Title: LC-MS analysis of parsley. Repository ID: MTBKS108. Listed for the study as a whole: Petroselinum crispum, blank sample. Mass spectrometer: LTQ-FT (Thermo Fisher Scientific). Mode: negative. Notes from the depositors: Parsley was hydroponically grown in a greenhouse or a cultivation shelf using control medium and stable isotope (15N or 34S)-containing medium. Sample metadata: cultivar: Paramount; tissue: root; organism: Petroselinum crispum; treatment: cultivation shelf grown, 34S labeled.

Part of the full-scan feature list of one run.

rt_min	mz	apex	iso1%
41.96	495.151	2.2e4	-
41.96	921.232	1.8e4	38
41.96	889.335	1.3e4	38
41.99	545.151	6.1e4	23
41.99	521.130	5.4e4	24
41.99	595.167	4.3e4	37
42.03	583.224	2.5e4	-
42.03	500.178	1.9e4	26
42.03	741.355	1.2e4	33
42.10	625.307	2.4e4	31
42.10	499.240	1.3e4	-
42.14	733.292	6.4e4	34
42.14	653.135	2.4e4	33
42.14	857.366	1.8e4	55
42.14	365.135	1.5e4	-
42.17	665.220	3.2e4	36
42.17	409.125	2.5e4	14
42.17	841.205	1.2e4	36
42.21	341.124	1.9e4	-
42.21	921.267	1.7e4	51
42.21	629.209	1.3e4	-
42.24	387.129	3.4e4	18
42.24	593.209	3.2e4	28
42.24	589.120	2.3e4	23
42.24	493.193	1.3e4	-
42.28	501.161	2.7e4	21
42.28	641.172	1.9e4	33
42.28	593.281	1.6e4	-
42.31	423.077	6.1e4	15
42.31	367.103	4.8e4	18
42.31	585.182	3.2e4	23
42.31	695.219	3.2e4	37
42.31	575.235	2.9e4	27
42.31	479.213	2.1e4	23
42.31	599.198	1.7e4	43
42.39	671.256	2.0e4	36
42.39	833.345	1.6e4	33
42.39	987.278	1.3e4	53
42.43	465.234	6.3e4	21
42.43	959.377	3.0e4	46
42.43	528.230	2.7e4	23
42.43	501.211	1.3e4	-
42.47	479.103	4.4e4	21
42.47	1049.332	1.3e4	61
42.50	482.287	3.4e4	28
42.50	551.177	3.2e4	28
42.50	547.240	3.0e4	32
42.50	637.178	2.0e4	32
42.50	851.356	1.4e4	41
42.53	683.219	3.0e4	37
42.57	795.199	4.0e4	35
42.60	1111.316	1.9e4	59
42.60	703.225	1.4e4	-
42.67	535.182	5.7e4	27
42.67	547.204	1.5e4	27
42.67	347.171	1.4e4	-
42.70	705.252	1.6e4	38
42.70	579.209	1.3e4	32
42.73	693.204	4.3e4	38
42.73	549.162	2.2e4	28
42.77	535.167	4.9e4	21
42.77	591.193	4.5e4	27
42.77	729.261	2.2e4	-
42.77	761.253	1.6e4	-
42.81	905.310	7.0e4	44
42.81	953.367	5.8e4	44
42.81	489.162	4.5e4	19
42.81	579.136	1.7e4	27
42.85	1109.376	4.3e4	56
42.85	1063.370	3.0e4	51
42.85	1027.406	2.8e4	58
42.85	357.082	1.6e4	-
42.85	181.072	1.5e4	-
42.85	565.167	1.4e4	51
42.85	690.945	1.2e4	-
42.89	341.124	5.9e4	19
42.89	549.256	3.9e4	29
42.89	555.164	3.2e4	23
42.89	641.209	2.2e4	34
42.89	595.204	2.2e4	29
42.89	945.342	1.9e4	45
42.89	633.181	1.4e4	-
42.89	614.160	1.2e4	-
42.93	582.183	7.1e4	29
42.93	515.178	6.9e4	53
42.93	625.308	6.8e4	29
42.93	861.320	4.6e4	44
42.93	653.209	3.9e4	31
42.93	723.251	2.2e4	44
42.93	1035.376	1.6e4	64
42.93	113.040	1.5e4	-
42.93	1086.354	1.3e4	-
42.93	619.171	1.3e4	-
42.97	648.230	5.8e4	35
42.97	561.183	3.6e4	22
42.97	1135.376	1.4e4	50
43.01	575.199	5.7e4	27
43.01	413.146	4.4e4	18
43.01	751.268	2.2e4	26
43.01	943.273	1.2e4	53
43.05	1239.388	5.4e4	53
43.05	371.135	2.8e4	17
43.05	595.224	2.1e4	-
43.08	585.183	1.6e4	32
43.08	181.071	1.6e4	-
43.08	643.225	1.3e4	-
43.12	589.250	1.9e4	29
43.12	357.119	1.5e4	-
43.12	565.251	1.3e4	-
43.16	732.214	3.0e4	45
43.16	599.162	2.9e4	23
43.16	583.225	1.4e4	26
43.16	553.157	1.4e4	32
43.20	593.151	6.1e4	28
43.20	618.278	2.8e4	31
43.20	431.099	1.3e4	-
43.23	609.146	4.1e4	29
43.27	565.157	5.6e4	24
43.27	645.167	2.6e4	25
43.27	775.245	2.5e4	34
43.27	741.224	1.9e4	39
43.31	509.224	4.1e4	-
43.31	535.129	3.5e4	21
43.31	593.209	2.6e4	29
43.31	637.141	1.5e4	28
43.35	495.208	2.8e4	26
43.35	798.266	1.4e4	-
43.38	519.172	6.0e4	27
43.38	689.245	5.5e4	39
43.38	473.166	4.5e4	19
43.38	589.214	3.1e4	28
43.38	849.246	2.5e4	43
43.38	1027.331	1.9e4	53
43.38	533.188	1.6e4	29
43.42	819.272	2.2e4	57
43.42	683.182	2.1e4	36
43.42	637.178	1.9e4	29
43.42	1093.364	1.7e4	70
43.42	571.219	1.6e4	39
43.42	569.224	1.4e4	-
43.42	653.230	1.3e4	25
43.46	445.025	7.2e4	13
43.46	1315.382	2.9e4	54
43.46	579.209	2.0e4	36
43.50	575.199	6.7e4	27
43.50	413.145	3.8e4	16
43.50	371.135	3.5e4	17
43.50	695.219	2.2e4	45
43.50	975.300	1.6e4	42
43.50	1193.381	1.4e4	-
43.53	971.259	4.1e4	41
43.53	547.240	3.0e4	30
43.53	647.219	1.9e4	-
43.57	711.251	3.3e4	38
43.57	849.259	2.8e4	42
43.57	653.172	2.7e4	27
43.57	819.293	1.9e4	49
43.57	1155.379	1.6e4	68
43.57	669.219	1.5e4	31
43.61	631.178	4.7e4	30
43.61	963.305	3.5e4	49
43.61	203.082	3.3e4	21
43.61	883.242	3.0e4	41
43.61	607.167	2.6e4	25
43.61	777.309	1.5e4	42
43.61	637.225	1.3e4	-
43.65	497.167	1.8e4	24
43.65	595.297	1.8e4	-
43.65	987.327	1.6e4	44
43.65	825.367	1.3e4	-
43.65	655.224	1.2e4	-
43.65	893.236	1.2e4	57
43.68	625.187	4.5e4	31
43.68	349.113	3.7e4	16
43.68	805.256	2.5e4	43
43.68	1085.389	2.4e4	67
43.68	457.146	1.4e4	-
43.68	516.182	1.2e4	-
43.68	614.147	1.2e4	-
43.72	551.130	2.2e4	-
43.72	587.235	1.2e4	-
43.75	687.250	6.6e4	27
43.75	203.082	4.8e4	-
43.75	641.245	4.5e4	32
43.75	641.172	1.8e4	26
43.75	537.125	1.6e4	37
43.75	614.159	1.4e4	-
43.78	709.189	2.6e4	33
43.78	1081.333	2.0e4	54
43.78	463.219	1.9e4	31
43.78	859.242	1.7e4	53
43.78	433.114	1.5e4	-
43.78	599.162	1.3e4	-
43.78	629.172	1.2e4	-
43.82	683.313	1.5e4	-
43.85	533.167	5.0e4	31
43.85	805.220	3.5e4	38
43.85	991.337	1.9e4	54
43.85	321.073	1.5e4	-
43.85	690.927	1.2e4	-
